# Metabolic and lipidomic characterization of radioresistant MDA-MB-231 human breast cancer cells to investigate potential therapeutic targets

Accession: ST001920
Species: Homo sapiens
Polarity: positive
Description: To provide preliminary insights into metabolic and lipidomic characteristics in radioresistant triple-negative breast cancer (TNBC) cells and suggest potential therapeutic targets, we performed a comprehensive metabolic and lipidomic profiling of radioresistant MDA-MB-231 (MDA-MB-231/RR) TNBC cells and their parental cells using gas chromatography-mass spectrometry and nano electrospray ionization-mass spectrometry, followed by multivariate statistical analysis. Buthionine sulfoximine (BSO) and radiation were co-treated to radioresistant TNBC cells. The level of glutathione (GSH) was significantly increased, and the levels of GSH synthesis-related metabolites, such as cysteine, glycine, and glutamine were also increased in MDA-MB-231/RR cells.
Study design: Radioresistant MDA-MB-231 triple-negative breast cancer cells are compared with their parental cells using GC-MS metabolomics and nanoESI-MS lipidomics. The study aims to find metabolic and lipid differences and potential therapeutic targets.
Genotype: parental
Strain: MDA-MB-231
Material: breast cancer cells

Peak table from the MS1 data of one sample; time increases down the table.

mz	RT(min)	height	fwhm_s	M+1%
596.1	0.93	2.3e4	5	-
706.6	0.93	2.2e4	7	-
758.0	0.93	2.2e4	6	-
748.5	0.93	1.8e4	8	-
794.5	0.93	1.8e4	6	-
1034.6	0.93	1.7e4	18	-
812.2	0.93	1.6e4	6	-
842.8	0.93	1.4e4	2	-
1085.9	0.93	1.4e4	1	-
734.8	0.93	2.4e4	1	-
811.5	0.93	1.7e4	9	-
718.5	0.93	2.8e4	10	68
774.8	0.93	2.6e4	11	-
799.6	0.93	2.6e4	4	-
768.6	0.93	2.0e4	5	-
984.3	0.93	1.7e4	1	-
840.5	0.93	1.7e4	5	-
815.3	0.93	2.4e4	7	-
593.3	0.93	2.4e4	4	-
768.5	0.93	2.3e4	12	-
1035.8	0.93	2.1e4	6	-
577.5	0.93	1.7e4	5	-
809.9	0.93	1.7e4	1	-
565.2	0.93	1.5e4	4	-
613.3	0.93	2.1e4	2	-
791.0	0.93	1.6e4	5	-
828.9	0.93	1.5e4	4	-
685.2	0.93	1.5e4	1	-
1072.5	0.93	1.4e4	3	-
789.6	0.94	2.9e4	6	-
832.7	0.94	2.2e4	7	-
615.1	0.94	2.2e4	7	-
624.8	0.94	2.0e4	1	-
584.9	0.94	1.8e4	2	-
592.2	0.94	1.7e4	2	-
811.8	0.94	1.7e4	1	-
1037.8	0.94	1.7e4	2	-
744.6	0.94	1.6e4	6	-
564.1	0.94	1.5e4	6	-
815.7	0.94	2.5e4	3	-
985.6	0.94	2.2e4	2	-
823.5	0.94	2.0e4	6	-
834.9	0.94	2.0e4	6	-
684.2	0.94	1.9e4	1	-
600.8	0.94	1.7e4	3	-
579.0	0.94	2.7e4	2	-
825.7	0.94	1.8e4	10	64
1015.3	0.94	1.7e4	6	-
679.9	0.94	1.6e4	5	-
590.7	0.94	1.6e4	9	-
680.1	0.94	2.0e4	3	-
1034.2	0.94	1.9e4	6	-
585.5	0.94	1.9e4	2	-
812.5	0.94	1.6e4	8	-
563.2	0.94	2.8e4	5	-
1013.9	0.94	2.3e4	3	-
810.9	0.94	1.9e4	4	-
822.3	0.94	1.8e4	7	-
626.7	0.94	1.7e4	2	-
783.0	0.94	1.7e4	1	-
1043.0	0.94	1.6e4	4	-
828.0	0.94	1.6e4	9	-
1058.3	0.94	1.5e4	2	-
537.0	0.94	1.5e4	8	-
816.2	0.95	2.3e4	12	-
1017.3	0.95	1.8e4	1	-
614.4	0.95	1.7e4	9	-
1036.7	0.95	1.6e4	1	-
769.5	0.95	1.6e4	9	-
833.3	0.95	2.3e4	2	-
1168.2	0.95	2.1e4	6	-
1035.3	0.95	1.9e4	7	-
1027.6	0.95	1.6e4	1	-
585.2	0.95	2.6e4	5	54
809.4	0.95	2.1e4	13	-
841.4	0.95	1.5e4	2	-
783.6	0.95	2.0e4	9	-
797.8	0.95	1.7e4	3	-
763.4	0.95	1.5e4	6	-
758.3	0.95	2.9e4	3	-
508.7	0.95	2.0e4	2	-
1072.1	0.95	1.9e4	3	-
735.5	0.95	1.7e4	5	-
614.1	0.95	1.5e4	8	-
656.8	0.95	1.5e4	1	67
596.7	0.95	1.5e4	1	-
1033.1	0.95	1.4e4	3	-
632.8	0.95	1.4e4	11	-
624.4	0.96	2.0e4	4	-
564.3	0.96	2.0e4	3	-
816.9	0.96	3.0e4	9	-
1058.9	0.96	2.1e4	2	49
1169.3	0.96	2.0e4	3	52
1131.4	0.96	1.7e4	1	-
986.3	0.96	1.6e4	8	80
639.4	0.96	1.5e4	6	-
896.0	0.96	2.5e4	14	-
704.5	0.96	2.1e4	8	-
776.3	0.96	2.0e4	3	69
811.1	0.96	1.7e4	2	-
